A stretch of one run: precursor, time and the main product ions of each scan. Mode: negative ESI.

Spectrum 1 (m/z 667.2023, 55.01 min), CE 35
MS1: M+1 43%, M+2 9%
219.1128|0.172;
291.2374|0.037;
292.2420|0.083;
295.2261|0.036;
296.1964|0.032;
307.0889|0.142;
308.1752|0.045;
310.0919|0.072;
311.1844|0.797;
322.1796|0.165;
323.1484|0.234;
325.2321|0.351;
327.2430|0.044;
337.2222|1.000;
341.1016|0.093;
355.2181|0.389;
517.3668|0.154;
621.3495|0.225;
623.4642|0.101;
637.2437|0.950;
639.2796|0.073;
649.3419|0.579;
652.2501|0.051

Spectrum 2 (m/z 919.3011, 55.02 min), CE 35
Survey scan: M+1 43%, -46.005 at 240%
309.2653|0.130;
328.1556|0.094;
354.4277|0.150;
391.3182|0.124;
430.2814|0.141;
539.5299|0.169;
545.0212|0.136;
546.2855|0.117;
547.3934|0.107;
551.3831|0.102;
560.4163|0.209;
563.3978|0.124;
610.4151|0.326;
656.6747|0.100;
672.0505|0.172;
690.4822|0.247;
691.4269|0.179;
695.3875|0.130;
722.4026|0.237;
723.7613|0.208;
725.5107|0.228;
776.3656|0.342;
780.3495|0.265;
782.0082|0.109;
783.2964|0.186;
797.4043|0.106;
813.3101|0.273;
836.9036|0.096;
870.5764|0.365;
875.3298|0.161;
882.4247|0.162;
887.2900|0.186;
888.3892|0.254;
889.3772|0.518;
900.7463|1.000;
901.5720|0.535

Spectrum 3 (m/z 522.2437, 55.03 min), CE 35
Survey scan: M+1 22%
296.1614|0.056;
317.1237|0.044;
361.2913|0.105;
367.2531|0.038;
397.1286|1.000;
411.4946|0.046;
468.3546|0.202;
486.3118|0.879;
504.3293|0.087

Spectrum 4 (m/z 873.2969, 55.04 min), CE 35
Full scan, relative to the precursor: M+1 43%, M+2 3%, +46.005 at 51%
254.0277|0.063;
272.2055|0.169;
293.2414|0.210;
306.2017|0.272;
327.2319|0.068;
395.3366|0.045;
497.1941|0.040;
564.1622|0.067;
566.2628|0.283;
582.2639|0.034;
596.1512|0.077;
597.2819|0.039;
600.1785|1.000;
726.2792|0.056;
743.5232|0.154;
744.4719|0.592;
828.9600|0.063;
829.5934|0.045;
843.4387|0.075;
854.1599|0.122;
855.2899|0.543

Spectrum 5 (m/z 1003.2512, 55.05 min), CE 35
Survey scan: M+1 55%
431.2713|0.160;
463.3134|0.242;
498.5928|0.141;
500.0772|0.189;
547.5455|0.200;
611.3195|0.113;
671.5048|0.182;
673.2003|0.190;
708.1415|0.193;
711.2267|0.382;
720.7859|0.145;
730.5646|0.335;
731.6866|0.362;
742.5536|0.121;
768.4526|0.139;
788.4883|0.210;
804.7703|0.099;
805.4926|0.227;
807.0010|0.110;
855.3594|0.156;
873.2681|0.447;
874.4930|0.265;
893.4110|0.203;
903.0685|0.555;
913.5045|0.176;
921.8285|0.800;
935.0443|0.189;
939.1644|0.241;
941.1654|0.557;
953.2085|0.306;
958.5820|1.000;
959.5775|0.771;
973.0916|0.502;
983.9907|0.216;
984.6147|0.483;
986.1295|0.406

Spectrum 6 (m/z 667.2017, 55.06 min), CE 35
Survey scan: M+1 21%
219.1555|0.146;
291.0683|0.048;
296.2048|0.048;
297.2838|0.052;
306.2755|0.035;
307.1576|0.091;
308.1561|0.062;
311.0636|0.984;
313.0963|0.031;
322.1588|0.157;
323.1867|0.319;
325.1805|0.259;
327.1891|0.091;
337.2762|0.697;
341.1257|0.133;
355.1148|0.335;
399.1993|0.038;
485.4124|0.045;
505.2895|0.056;
517.1636|0.181;
585.8751|0.059;
605.4988|0.051;
606.2228|0.033;
621.2473|0.267;
623.5013|0.091;
631.4037|0.045;
637.2936|1.000;
639.4443|0.118;
648.7096|0.053;
649.3345|0.574

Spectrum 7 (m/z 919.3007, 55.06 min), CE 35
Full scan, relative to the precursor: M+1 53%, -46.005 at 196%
315.2200|0.104;
325.1858|0.112;
338.9598|0.245;
405.2452|0.180;
409.2334|0.178;
512.2292|0.174;
527.0449|0.106;
545.7706|0.111;
646.5014|0.150;
675.1105|0.128;
689.4877|0.116;
690.4076|0.155;
691.2239|0.207;
722.5598|0.118;
751.0477|0.126;
757.3194|0.160;
757.9785|0.118;
776.4216|0.174;
781.4169|0.111;
790.3961|0.434;
798.6962|0.163;
821.4761|0.107;
839.1177|0.113;
857.3653|0.152;
867.2945|0.138;
870.7093|0.103;
871.5728|0.106;
873.4143|0.109;
874.5765|0.103;
875.5432|0.335;
880.0038|0.104;
882.7711|0.102;
887.4834|0.124;
889.4221|0.506;
900.7305|1.000;
901.5413|0.424

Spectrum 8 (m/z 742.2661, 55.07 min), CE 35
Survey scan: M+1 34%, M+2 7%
254.1411|0.040;
272.1791|0.097;
273.1280|0.065;
308.1003|0.181;
309.1879|0.075;
545.2778|0.229;
563.2701|0.033;
566.1465|0.282;
567.2903|1.000;
643.3514|0.054;
683.1808|0.034;
695.5362|0.121;
698.7411|0.113;
699.3703|0.294;
707.3489|0.303;
724.6099|0.047;
725.3364|0.373

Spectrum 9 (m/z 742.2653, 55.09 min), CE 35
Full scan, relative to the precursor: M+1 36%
254.1129|0.034;
272.0615|0.086;
273.1769|0.042;
308.1555|0.146;
309.2303|0.048;
545.2556|0.185;
563.3125|0.050;
566.2318|0.227;
567.2634|1.000;
625.4142|0.056;
643.4225|0.056;
683.2985|0.036;
694.9165|0.042;
695.5498|0.119;
699.2386|0.260;
707.3179|0.258;
725.1956|0.318

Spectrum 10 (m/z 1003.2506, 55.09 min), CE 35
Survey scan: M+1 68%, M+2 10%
368.3396|0.156;
384.3582|0.164;
411.5045|0.233;
453.3090|0.037;
490.2550|0.166;
499.2587|0.080;
505.3527|0.266;
587.2814|0.044;
618.1688|0.040;
638.2119|0.243;
664.2957|0.111;
693.3108|0.071;
721.7352|0.161;
729.2313|0.148;
748.2695|0.159;
752.3853|0.091;
765.0833|0.131;
809.6902|0.217;
825.4237|0.140;
843.4338|0.042;
855.4075|0.150;
856.6370|0.105;
865.5122|0.295;
873.3365|1.000;
885.6371|0.099;
902.8293|0.049;
921.8862|0.224;
922.6859|0.294;
929.6951|0.100;
939.5615|0.039;
943.6370|0.080;
959.3955|0.454;
972.7019|0.236;
982.5214|0.047;
984.3916|0.287;
985.3221|0.260

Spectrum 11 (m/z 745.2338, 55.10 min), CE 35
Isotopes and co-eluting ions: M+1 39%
269.1170|0.371;
475.3221|0.099;
545.2087|1.000;
547.4217|0.035;
563.2341|0.058;
568.1658|0.082;
700.1242|0.033

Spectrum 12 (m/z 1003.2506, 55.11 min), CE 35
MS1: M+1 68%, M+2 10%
312.1911|0.253;
315.9944|0.123;
389.0640|0.184;
408.1295|0.104;
517.3231|0.171;
563.2013|0.157;
564.4805|0.118;
591.3551|0.480;
633.4295|0.100;
642.4655|0.084;
665.6499|0.090;
693.8646|0.222;
755.2552|0.195;
761.4930|0.193;
762.2499|0.124;
774.5726|0.197;
796.2094|0.218;
798.8059|0.263;
838.2871|0.050;
843.4290|0.176;
851.2186|0.098;
866.1166|0.201;
871.2751|0.050;
874.4393|0.143;
875.6323|0.075;
916.3646|0.135;
935.9532|0.139;
941.0601|0.204;
946.3291|0.076;
953.9084|0.664;
959.4972|1.000;
960.2729|0.086;
968.3794|0.119;
972.2886|0.388;
973.6426|0.120;
985.5991|0.164

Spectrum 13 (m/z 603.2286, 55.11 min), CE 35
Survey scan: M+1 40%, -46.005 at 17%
253.1078|0.174;
265.0897|0.062;
272.2121|0.036;
312.2441|0.030;
317.0537|0.050;
349.2389|0.047;
369.1546|0.086;
399.4825|0.031;
405.3089|0.046;
429.3583|0.078;
451.1108|0.035;
453.5367|0.044;
457.2234|0.116;
468.2202|0.082;
515.1627|0.218;
521.0576|0.045;
556.7493|0.158;
557.3773|1.000;
559.3054|0.109;
573.3365|0.035;
581.6438|0.237;
584.6183|0.136;
585.4014|0.148

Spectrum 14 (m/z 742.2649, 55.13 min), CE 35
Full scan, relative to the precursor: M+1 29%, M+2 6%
254.0404|0.039;
272.2172|0.091;
308.1446|0.129;
566.2142|1.000;
642.3733|0.040;
694.3537|0.157;
706.2349|0.220;
724.2241|0.194

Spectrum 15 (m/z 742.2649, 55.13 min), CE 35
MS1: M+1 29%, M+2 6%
254.0018|0.035;
272.1849|0.075;
273.0822|0.042;
308.1256|0.102;
309.2293|0.040;
545.2914|0.112;
566.2085|0.294;
567.2380|1.000;
625.3102|0.032;
683.1679|0.031;
695.3354|0.150;
699.3262|0.163;
707.3792|0.227;
725.3082|0.244

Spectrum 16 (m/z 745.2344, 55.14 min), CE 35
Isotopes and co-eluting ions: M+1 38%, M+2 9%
269.0806|0.380;
475.2567|0.099;
545.2189|1.000;
563.2465|0.079;
568.2730|0.053

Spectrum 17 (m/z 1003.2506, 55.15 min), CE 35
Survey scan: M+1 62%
432.4278|0.266;
444.4946|0.307;
467.5313|0.408;
524.6090|0.195;
534.0872|0.139;
575.4435|0.536;
622.6488|1.000;
625.2404|0.179;
638.8688|0.188;
706.3070|0.154;
709.4874|0.424;
743.3293|0.276;
762.7369|0.432;
775.4210|0.491;
789.9353|0.125;
800.5747|0.140;
826.4618|0.498;
837.4884|0.119;
868.5948|0.123;
873.3157|0.335;
878.7076|0.582;
903.3485|0.433;
907.2123|0.332;
922.8810|0.436;
933.8721|0.229;
940.5498|0.256;
942.2203|0.283;
943.6075|0.237;
958.1459|0.355;
959.1344|0.370;
966.3813|0.117;
971.3142|0.271;
972.0627|0.389;
974.8191|0.430;
984.6544|0.346;
985.3022|0.291

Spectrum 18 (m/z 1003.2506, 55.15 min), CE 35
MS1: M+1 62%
311.1012|0.288;
357.9556|0.481;
381.2838|0.136;
434.0407|0.326;
553.5354|0.182;
576.5493|0.129;
652.4999|0.768;
668.7133|0.371;
721.8642|0.270;
747.9705|0.576;
796.4866|0.505;
798.1882|0.246;
801.2850|0.554;
827.3650|0.451;
830.2178|0.145;
842.7407|0.517;
845.2510|0.182;
856.4930|0.282;
862.4272|0.147;
871.2979|0.539;
880.5525|0.146;
887.6451|0.251;
906.2830|0.323;
915.7271|0.266;
917.7551|0.344;
918.3845|0.437;
927.4823|0.177;
942.6234|1.000;
957.6251|0.260;
960.8403|0.818;
961.7869|0.171;
967.3324|0.275;
972.5510|0.672;
974.1249|0.771;
985.8240|0.276;
986.5525|0.240

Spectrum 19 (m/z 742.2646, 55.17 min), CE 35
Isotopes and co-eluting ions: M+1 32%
254.1808|0.040;
272.1967|0.088;
308.1905|0.096;
566.2151|1.000;
694.4151|0.125;
706.2142|0.188;
724.1855|0.181

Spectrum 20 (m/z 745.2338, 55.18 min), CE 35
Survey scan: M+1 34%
269.1483|0.426;
475.2989|0.106;
545.2122|1.000;
563.3043|0.062;
568.2658|0.037

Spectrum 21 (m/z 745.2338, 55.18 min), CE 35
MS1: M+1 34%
269.0938|0.571;
270.0555|0.254;
475.2955|0.120;
476.2932|0.089;
545.2338|0.990;
546.2007|1.000;
563.2259|0.048;
564.3143|0.074

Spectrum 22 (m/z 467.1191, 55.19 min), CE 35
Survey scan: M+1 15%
422.6803|0.079;
423.2883|1.000

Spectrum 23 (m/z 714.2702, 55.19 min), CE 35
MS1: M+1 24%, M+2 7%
254.1278|0.088;
272.1853|0.077;
290.0790|0.061;
308.1131|1.000;
405.3535|0.159;
441.3106|0.038;
562.3093|0.034;
624.3330|0.031;
696.3383|0.154

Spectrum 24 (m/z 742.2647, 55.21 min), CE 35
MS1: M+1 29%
254.1105|0.039;
272.1675|0.100;
308.1529|0.101;
566.1873|1.000;
642.3385|0.042;
694.4341|0.134;
706.2119|0.226;
723.5900|0.041;
724.3008|0.194

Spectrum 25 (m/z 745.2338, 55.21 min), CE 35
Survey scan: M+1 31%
269.0534|0.590;
270.0825|0.238;
475.2637|0.139;
476.3532|0.095;
545.2509|0.898;
546.3022|1.000;
563.2214|0.066;
564.3516|0.070;
626.2569|0.031

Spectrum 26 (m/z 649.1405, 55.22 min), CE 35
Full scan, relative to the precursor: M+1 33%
417.3158|0.036;
471.3209|0.040;
473.3620|0.119;
487.0988|0.079;
510.6544|0.055;
519.0662|0.030;
541.4465|0.040;
561.2356|0.050;
563.0317|0.032;
584.5316|0.048;
587.5799|0.038;
589.4909|0.040;
603.1679|0.146;
604.2910|0.066;
605.2155|1.000;
613.1501|0.039;
630.9931|0.100

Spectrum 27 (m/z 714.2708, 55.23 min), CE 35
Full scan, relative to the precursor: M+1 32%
254.1294|0.052;
272.1841|0.049;
290.0933|0.041;
308.0473|1.000;
405.2747|0.123;
562.3741|0.031;
695.6684|0.031;
696.3098|0.115

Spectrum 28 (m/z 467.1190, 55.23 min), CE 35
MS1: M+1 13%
421.2699|0.033;
423.2660|1.000

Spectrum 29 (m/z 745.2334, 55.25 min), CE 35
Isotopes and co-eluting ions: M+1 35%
269.0656|0.550;
270.1402|0.137;
475.2463|0.130;
476.3096|0.041;
545.2502|1.000;
546.2213|0.561;
563.2228|0.075;
564.3210|0.040

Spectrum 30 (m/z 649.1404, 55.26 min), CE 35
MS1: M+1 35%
471.5556|0.043;
486.8610|0.031;
602.3469|0.031;
603.2760|0.040;
605.2220|1.000

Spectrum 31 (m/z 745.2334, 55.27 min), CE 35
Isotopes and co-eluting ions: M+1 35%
269.0815|0.438;
270.0818|0.301;
271.1487|0.105;
475.2667|0.078;
476.3704|0.134;
477.3339|0.054;
545.1918|0.412;
546.2866|1.000;
547.2674|0.595;
564.3142|0.051;
565.2924|0.043;
729.3388|0.032

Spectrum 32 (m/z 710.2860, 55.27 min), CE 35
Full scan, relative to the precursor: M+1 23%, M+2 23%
254.0527|0.144;
272.0530|0.074;
290.1356|0.123;
308.1572|0.417;
357.2386|0.041;
401.2678|0.198;
436.8928|0.081;
437.5107|0.087;
581.2803|0.355;
648.2205|0.040;
666.3741|0.154;
692.3785|1.000;
693.5565|0.037

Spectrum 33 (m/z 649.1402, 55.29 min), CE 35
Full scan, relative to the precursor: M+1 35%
473.2228|0.053;
588.3583|0.046;
605.2393|1.000

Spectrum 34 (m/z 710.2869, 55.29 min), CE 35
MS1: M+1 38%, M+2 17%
210.0624|0.035;
254.1401|0.239;
272.0599|0.086;
290.1410|0.111;
308.1647|0.492;
357.3662|0.058;
401.2213|0.185;
437.1761|0.202;
581.4153|0.252;
648.3190|0.065;
665.8574|0.038;
666.5145|0.084;
688.2986|0.108;
692.3776|1.000;
693.4447|0.031

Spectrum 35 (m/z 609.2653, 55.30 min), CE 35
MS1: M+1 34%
454.9114|0.034;
455.7041|0.052;
487.3012|0.037;
529.4703|0.209;
531.1835|1.000;
563.2261|0.068;
565.4090|0.051;
590.5790|0.081;
591.3549|0.305

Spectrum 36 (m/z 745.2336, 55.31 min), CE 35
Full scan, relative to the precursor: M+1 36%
269.0580|0.477;
270.0450|0.303;
271.0681|0.078;
475.3190|0.074;
476.3054|0.124;
477.3383|0.055;
545.2074|0.460;
546.2465|1.000;
547.3557|0.588;
564.3158|0.077;
565.3536|0.035;
626.2103|0.035

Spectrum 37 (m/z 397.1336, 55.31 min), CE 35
241.0338|0.285;
243.0116|0.645;
258.9798|1.000;
261.0639|0.040

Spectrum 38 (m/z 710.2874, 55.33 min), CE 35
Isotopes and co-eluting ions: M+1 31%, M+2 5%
254.1781|0.085;
272.2216|0.057;
290.0782|0.089;
308.0728|0.449;
401.2477|0.182;
437.2159|0.307;
581.3445|0.313;
665.3307|0.031;
666.4429|0.145;
687.6981|0.071;
692.2859|1.000

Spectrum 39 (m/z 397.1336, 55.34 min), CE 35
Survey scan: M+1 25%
212.8274|0.037;
240.9862|0.318;
243.0803|0.518;
259.0326|1.000;
261.1320|0.048

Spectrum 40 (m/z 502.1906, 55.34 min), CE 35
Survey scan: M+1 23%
302.2381|0.030;
440.3166|0.033;
456.1029|0.047;
458.1383|1.000;
483.3382|0.639;
484.3870|0.213;
485.4787|0.065

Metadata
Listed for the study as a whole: Petroselinum crispum, blank sample
Acquired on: LTQ-FT (Thermo Fisher Scientific)
This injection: treatment: cultivation shelf grown, 34S labeled; organism: Petroselinum crispum; cultivar: Paramount; tissue: root
Dataset: LC-MS analysis of parsley
